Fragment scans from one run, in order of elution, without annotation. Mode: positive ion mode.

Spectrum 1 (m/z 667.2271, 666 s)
moz:156.1355; height:222
moz:240.0283; height:102
moz:262.9258; height:121
moz:330.8850; height:102
moz:333.0171; height:136
moz:337.2543; height:82
moz:343.2234; height:94
moz:345.1075; height:999
moz:346.1126; height:157
moz:347.0999; height:92
moz:363.1113; height:107
moz:365.1392; height:105
moz:401.7581; height:132
moz:404.0551; height:111
moz:407.9891; height:86
moz:491.3510; height:92
moz:533.9242; height:100
moz:539.9932; height:84
moz:561.7219; height:84
moz:612.8925; height:109
moz:618.8488; height:150
moz:648.6422; height:84

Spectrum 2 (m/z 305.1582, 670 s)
moz:105.0703; height:100
moz:123.1142; height:144
moz:133.1056; height:155
moz:137.0166; height:172
moz:141.9596; height:118
moz:151.1109; height:118
moz:159.1138; height:96
moz:168.0991; height:116
moz:179.1431; height:98
moz:184.1239; height:102
moz:184.8889; height:96
moz:187.1441; height:131
moz:188.9157; height:107
moz:231.1091; height:126
moz:236.9056; height:118
moz:256.9447; height:137
moz:260.9318; height:116
moz:288.2531; height:124
moz:293.9474; height:124
moz:302.9275; height:135
moz:303.2246; height:131
moz:305.1548; height:999

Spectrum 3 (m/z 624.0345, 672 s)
moz:245.9401; height:23
moz:269.9392; height:23
moz:289.9410; height:28
moz:331.9518; height:35
moz:333.9394; height:20
moz:349.9595; height:29
moz:393.9682; height:61
moz:413.9751; height:66
moz:414.9796; height:23
moz:415.9726; height:22
moz:455.9890; height:38
moz:456.9965; height:26
moz:457.9772; height:30
moz:475.9912; height:30
moz:477.9893; height:70
moz:540.0042; height:126
moz:558.0154; height:80
moz:622.0295; height:999

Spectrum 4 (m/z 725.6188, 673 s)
moz:197.1134; height:75
moz:217.1108; height:98
moz:273.1991; height:82
moz:279.9609; height:79
moz:336.2061; height:87
moz:340.1551; height:79
moz:353.0000; height:94
moz:357.8739; height:69
moz:374.3035; height:999
moz:375.3050; height:376
moz:376.3010; height:75
moz:376.4016; height:85
moz:380.8783; height:69
moz:394.8983; height:80
moz:408.0855; height:71
moz:409.2643; height:80
moz:480.8027; height:96
moz:542.4238; height:93
moz:577.5674; height:75
moz:605.7297; height:69
moz:609.2615; height:85
moz:659.8564; height:74

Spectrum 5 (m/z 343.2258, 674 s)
moz:105.0305; height:91
moz:146.8816; height:97
moz:184.8890; height:113
moz:191.0087; height:137
moz:243.2394; height:86
moz:245.1053; height:157
moz:273.1728; height:80
moz:276.8693; height:150
moz:280.1208; height:115
moz:286.3136; height:108
moz:286.9268; height:64
moz:296.0669; height:113
moz:301.1843; height:110
moz:324.3290; height:135
moz:340.8345; height:86
moz:341.1101; height:86
moz:341.1689; height:164
moz:341.2021; height:122
moz:341.2715; height:183
moz:343.2237; height:999

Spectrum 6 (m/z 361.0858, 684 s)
moz:116.0541; height:174
moz:117.0546; height:37
moz:158.9582; height:32
moz:172.1151; height:999
moz:173.1179; height:101
moz:174.1083; height:85
moz:222.9529; height:28
moz:226.9514; height:46
moz:240.8335; height:21
moz:254.2465; height:31
moz:264.2633; height:30
moz:295.2010; height:22
moz:305.1867; height:31
moz:341.1210; height:23
moz:341.1945; height:24
moz:344.2932; height:35
moz:348.1184; height:33
moz:356.1665; height:21
moz:359.2040; height:40
moz:359.2342; height:33
moz:361.0810; height:112

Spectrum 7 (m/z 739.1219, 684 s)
moz:116.0537; height:221
moz:146.9829; height:30
moz:172.1146; height:999
moz:173.1178; height:75
moz:174.1125; height:36
moz:226.9557; height:31
moz:400.0204; height:30
moz:401.0207; height:390
moz:402.0240; height:114
moz:403.0224; height:188
moz:403.1672; height:29
moz:405.0180; height:41
moz:409.8321; height:32
moz:418.8944; height:28
moz:419.0335; height:54
moz:421.0414; height:47
moz:423.0227; height:32
moz:484.7556; height:29
moz:539.8726; height:30
moz:644.0121; height:33
moz:672.0021; height:30
moz:739.1176; height:555

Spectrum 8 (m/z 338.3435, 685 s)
moz:116.0519; height:211
moz:117.0589; height:44
moz:121.0960; height:29
moz:145.9520; height:28
moz:163.1457; height:36
moz:172.1156; height:999
moz:173.1184; height:140
moz:174.1097; height:66
moz:177.1641; height:22
moz:202.9482; height:29
moz:211.1003; height:37
moz:269.9717; height:31
moz:271.9438; height:35
moz:277.1673; height:21
moz:288.1078; height:37
moz:338.3398; height:37

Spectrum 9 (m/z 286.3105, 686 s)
moz:135.1177; height:69
moz:146.1035; height:86
moz:149.1333; height:78
moz:151.1109; height:85
moz:157.1043; height:85
moz:161.0957; height:102
moz:161.1310; height:110
moz:169.0991; height:114
moz:170.1048; height:97
moz:185.1325; height:75
moz:198.1429; height:94
moz:203.1439; height:106
moz:212.1484; height:94
moz:217.1606; height:86
moz:225.9405; height:102
moz:228.0694; height:83
moz:268.2186; height:72
moz:268.2961; height:80
moz:269.2234; height:63
moz:284.1925; height:91
moz:284.2999; height:70
moz:286.3081; height:999

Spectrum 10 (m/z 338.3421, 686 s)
moz:93.0694; height:84
moz:94.8791; height:95
moz:116.0532; height:244
moz:117.9953; height:80
moz:121.1026; height:102
moz:135.0066; height:90
moz:166.9193; height:80
moz:170.1463; height:120
moz:172.1145; height:999
moz:173.1156; height:336
moz:174.1177; height:218
moz:184.0699; height:103
moz:185.1353; height:87
moz:216.8528; height:84
moz:224.9305; height:113
moz:240.2286; height:89
moz:273.8507; height:67
moz:296.1935; height:71
moz:298.1696; height:74
moz:316.0316; height:84
moz:333.2131; height:112
moz:336.3301; height:110

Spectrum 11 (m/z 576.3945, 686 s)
moz:102.0948; height:126
moz:132.9954; height:113
moz:134.9974; height:119
moz:156.1753; height:119
moz:174.9986; height:103
moz:200.2015; height:999
moz:201.1997; height:129
moz:202.2004; height:133
moz:205.0460; height:103
moz:237.1753; height:108
moz:279.9975; height:129
moz:283.2706; height:106
moz:329.2541; height:172
moz:331.2035; height:133
moz:338.1721; height:110
moz:359.1834; height:126
moz:504.4017; height:113
moz:506.8182; height:115
moz:518.7563; height:106
moz:537.1848; height:113
moz:551.6447; height:133
moz:576.3873; height:923

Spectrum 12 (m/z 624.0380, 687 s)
moz:173.0794; height:24
moz:269.9336; height:26
moz:270.0012; height:24
moz:289.9468; height:29
moz:292.9203; height:25
moz:309.9487; height:33
moz:329.9502; height:24
moz:331.9489; height:57
moz:333.9472; height:30
moz:351.9584; height:22
moz:352.0190; height:34
moz:413.9794; height:42
moz:414.9675; height:26
moz:435.9839; height:28
moz:455.9885; height:45
moz:475.9929; height:67
moz:477.9875; height:89
moz:540.0063; height:103
moz:541.0102; height:29
moz:558.0176; height:83
moz:622.0279; height:999
moz:624.0394; height:42

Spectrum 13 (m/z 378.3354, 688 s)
moz:128.9844; height:96
moz:134.9998; height:72
moz:145.0423; height:110
moz:151.0718; height:67
moz:162.9171; height:74
moz:172.1199; height:118
moz:174.9592; height:78
moz:176.0349; height:94
moz:264.8655; height:86
moz:287.9053; height:110
moz:295.8923; height:71
moz:296.0498; height:112
moz:297.9911; height:108
moz:301.1429; height:110
moz:331.1095; height:78
moz:337.2324; height:118
moz:337.2580; height:82
moz:355.2246; height:69
moz:376.2665; height:96
moz:376.3066; height:98
moz:376.3553; height:88
moz:378.3304; height:999

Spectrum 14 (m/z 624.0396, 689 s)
moz:191.9604; height:23
moz:243.9436; height:21
moz:269.9357; height:45
moz:289.9354; height:23
moz:291.9365; height:27
moz:311.9500; height:23
moz:331.9567; height:44
moz:334.9302; height:24
moz:351.9593; height:36
moz:353.9606; height:20
moz:393.9718; height:61
moz:415.9731; height:20
moz:455.9886; height:32
moz:456.9907; height:20
moz:475.9911; height:85
moz:477.9907; height:75
moz:540.0080; height:136
moz:558.0162; height:90
moz:622.0298; height:999

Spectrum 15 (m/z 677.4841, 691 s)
moz:134.9998; height:103
moz:200.9515; height:86
moz:227.9523; height:126
moz:264.9562; height:101
moz:270.9767; height:98
moz:312.1307; height:101
moz:324.1749; height:107
moz:332.1569; height:90
moz:355.2658; height:92
moz:374.3065; height:92
moz:375.3075; height:145
moz:392.9234; height:101
moz:554.8468; height:145
moz:569.8071; height:86
moz:587.8242; height:86
moz:598.1954; height:94
moz:616.8551; height:105
moz:629.8636; height:103
moz:631.7731; height:92
moz:674.6879; height:101
moz:675.5256; height:105
moz:677.4807; height:999

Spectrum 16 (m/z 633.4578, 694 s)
moz:135.0021; height:96
moz:180.9565; height:79
moz:220.1123; height:88
moz:229.0504; height:77
moz:250.1821; height:79
moz:272.0261; height:108
moz:317.2464; height:89
moz:327.2351; height:86
moz:333.2278; height:76
moz:343.8836; height:84
moz:399.2449; height:81
moz:472.3178; height:72
moz:479.8694; height:106
moz:488.8880; height:81
moz:562.1370; height:74
moz:566.9366; height:82
moz:593.3281; height:77
moz:594.3272; height:84
moz:630.5831; height:79
moz:631.4626; height:91
moz:631.5870; height:86
moz:633.4543; height:999

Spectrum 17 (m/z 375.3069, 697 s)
moz:128.9844; height:281
moz:130.9994; height:264
moz:132.8876; height:241
moz:153.9845; height:287
moz:155.0086; height:350
moz:169.1225; height:212
moz:180.9592; height:322
moz:195.0539; height:322
moz:209.9108; height:436
moz:260.9255; height:218
moz:273.1400; height:362
moz:285.1228; height:253
moz:291.9073; height:287
moz:297.2598; height:356
moz:301.9517; height:287
moz:312.8907; height:270
moz:313.1830; height:195
moz:313.2182; height:258
moz:317.2393; height:270
moz:353.2132; height:322
moz:373.2075; height:494
moz:375.3070; height:999

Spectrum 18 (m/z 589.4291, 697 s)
moz:138.9055; height:100
moz:162.9451; height:109
moz:173.0690; height:107
moz:196.1702; height:137
moz:216.9203; height:114
moz:278.9031; height:132
moz:287.2270; height:104
moz:304.2662; height:111
moz:309.2168; height:107
moz:310.8523; height:123
moz:332.7085; height:127
moz:333.2896; height:95
moz:340.9338; height:114
moz:358.0585; height:176
moz:374.3195; height:109
moz:381.9784; height:107
moz:462.2125; height:114
moz:476.8181; height:121
moz:501.0330; height:132
moz:520.7440; height:100
moz:530.1370; height:109
moz:589.4271; height:999

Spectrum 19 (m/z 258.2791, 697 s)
moz:139.1097; height:321
moz:156.8875; height:350
moz:157.1044; height:401
moz:160.8786; height:343
moz:163.1128; height:277
moz:201.8978; height:401
moz:212.9464; height:416
moz:213.0074; height:372
moz:217.1314; height:510
moz:221.1588; height:452
moz:256.1479; height:335
moz:256.2531; height:306
moz:258.2780; height:999

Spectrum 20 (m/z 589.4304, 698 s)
moz:118.9464; height:109
moz:133.0002; height:89
moz:140.0620; height:99
moz:145.0999; height:111
moz:173.0821; height:97
moz:252.8746; height:109
moz:260.9417; height:105
moz:300.9808; height:111
moz:305.2740; height:95
moz:308.9465; height:101
moz:309.2159; height:95
moz:329.0775; height:97
moz:344.9586; height:95
moz:347.8589; height:113
moz:350.3094; height:113
moz:377.2054; height:93
moz:425.1421; height:89
moz:451.3960; height:89
moz:455.2774; height:93
moz:542.0488; height:95
moz:546.1898; height:153
moz:589.4308; height:999

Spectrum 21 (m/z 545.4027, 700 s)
moz:149.1358; height:133
moz:193.1049; height:137
moz:213.0191; height:85
moz:221.1411; height:109
moz:224.9336; height:63
moz:330.1433; height:130
moz:381.1504; height:80
moz:389.8131; height:92
moz:433.1649; height:130
moz:444.1481; height:104
moz:476.8008; height:78
moz:480.8989; height:107
moz:494.0590; height:52
moz:526.9343; height:68
moz:539.0410; height:44
moz:539.9933; height:61
moz:545.4008; height:999

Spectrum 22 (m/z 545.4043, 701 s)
moz:135.0008; height:113
moz:260.9320; height:106
moz:290.9084; height:68
moz:328.2332; height:78
moz:346.9723; height:82
moz:371.7519; height:68
moz:374.0347; height:92
moz:382.9008; height:71
moz:454.1357; height:64
moz:463.2014; height:66
moz:470.8658; height:94
moz:483.6655; height:75
moz:502.7942; height:73
moz:505.3366; height:95
moz:508.4463; height:73
moz:510.4137; height:75
moz:516.9271; height:83
moz:524.8303; height:61
moz:527.3455; height:62
moz:530.1691; height:95
moz:542.4379; height:85
moz:545.3975; height:999

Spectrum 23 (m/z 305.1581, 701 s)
moz:123.1150; height:127
moz:147.1206; height:131
moz:173.0925; height:125
moz:192.9141; height:70
moz:222.9590; height:72
moz:222.9917; height:118
moz:233.1925; height:89
moz:239.9728; height:87
moz:249.1853; height:97
moz:260.2477; height:118
moz:267.2841; height:89
moz:285.2337; height:87
moz:305.1546; height:999

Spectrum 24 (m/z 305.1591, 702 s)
moz:97.9924; height:83
moz:107.9644; height:61
moz:119.0897; height:99
moz:156.9748; height:71
moz:160.8837; height:74
moz:163.0035; height:101
moz:165.0656; height:53
moz:184.8891; height:86
moz:195.9946; height:87
moz:199.1164; height:81
moz:213.1556; height:54
moz:230.8643; height:107
moz:234.1265; height:68
moz:237.0253; height:54
moz:243.2178; height:84
moz:261.9296; height:76
moz:276.1513; height:94
moz:281.1411; height:76
moz:290.2503; height:116
moz:303.2367; height:84
moz:305.1548; height:999

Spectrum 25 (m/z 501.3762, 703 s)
moz:211.0918; height:88
moz:211.1323; height:86
moz:226.9529; height:76
moz:254.8501; height:98
moz:256.9641; height:86
moz:264.2700; height:110
moz:298.8335; height:74
moz:309.2158; height:76
moz:315.0031; height:84
moz:326.1812; height:72
moz:340.9522; height:90
moz:341.8679; height:86
moz:344.2159; height:116
moz:382.9476; height:82
moz:414.9976; height:84
moz:434.8400; height:80
moz:438.9541; height:98
moz:445.3275; height:80
moz:457.9906; height:82
moz:463.3643; height:67
moz:483.1317; height:74
moz:501.3752; height:999

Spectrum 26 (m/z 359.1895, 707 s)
moz:157.1094; height:107
moz:159.0210; height:125
moz:161.1336; height:129
moz:178.9983; height:423
moz:193.0147; height:399
moz:194.0141; height:136
moz:194.9968; height:221
moz:197.0108; height:462
moz:198.0141; height:162
moz:199.0152; height:112
moz:200.9685; height:112
moz:210.9891; height:173
moz:211.0265; height:291
moz:212.9899; height:114
moz:214.0077; height:123
moz:227.0232; height:197
moz:228.0244; height:125
moz:236.9670; height:123
moz:311.9514; height:153
moz:321.1113; height:166
moz:342.0186; height:127
moz:359.1891; height:999

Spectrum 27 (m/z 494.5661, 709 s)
moz:165.0094; height:127
moz:166.0925; height:139
moz:176.9868; height:97
moz:239.9635; height:84
moz:253.8439; height:147
moz:271.3077; height:78
moz:286.2968; height:86
moz:288.9221; height:88
moz:311.1822; height:119
moz:320.8511; height:125
moz:375.2558; height:68
moz:392.9393; height:100
moz:402.9318; height:96
moz:417.0760; height:88
moz:437.8415; height:100
moz:453.3175; height:141
moz:461.6565; height:96
moz:470.0326; height:80
moz:492.3271; height:107
moz:492.4368; height:127
moz:492.5472; height:80
moz:494.5688; height:999

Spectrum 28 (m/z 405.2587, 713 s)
moz:97.1019; height:77
moz:109.0984; height:41
moz:172.1145; height:64
moz:184.0752; height:45
moz:215.1270; height:49
moz:249.1410; height:72
moz:264.2632; height:43
moz:265.2609; height:54
moz:308.2573; height:45
moz:337.1853; height:71
moz:337.2690; height:999
moz:337.3464; height:60
moz:338.1976; height:44
moz:338.2706; height:303
moz:339.2745; height:166
moz:340.2760; height:64
moz:340.6998; height:53
moz:353.1680; height:60
moz:361.2285; height:67
moz:371.2397; height:64
moz:388.2700; height:53
moz:389.2628; height:50

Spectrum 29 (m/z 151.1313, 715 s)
moz:119.0721; height:20
moz:120.0803; height:114
moz:134.0959; height:395
moz:135.1038; height:999
moz:136.1059; height:117
moz:151.1301; height:241

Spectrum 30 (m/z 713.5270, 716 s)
moz:262.9189; height:121
moz:319.1986; height:168
moz:348.2890; height:123
moz:367.2715; height:140
moz:371.2028; height:121
moz:376.3145; height:268
moz:376.7719; height:149
moz:381.2322; height:200
moz:384.2709; height:242
moz:389.2116; height:123
moz:392.7533; height:154
moz:398.0880; height:126
moz:399.2407; height:999
moz:399.3517; height:128
moz:401.2443; height:128
moz:403.2469; height:182
moz:414.3096; height:126
moz:417.2577; height:473
moz:504.3208; height:133
moz:533.4131; height:179
moz:675.4111; height:126
moz:711.5445; height:147

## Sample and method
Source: Streptococcus gordonii
Mass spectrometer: maXis
Material: biofilm extract
Study: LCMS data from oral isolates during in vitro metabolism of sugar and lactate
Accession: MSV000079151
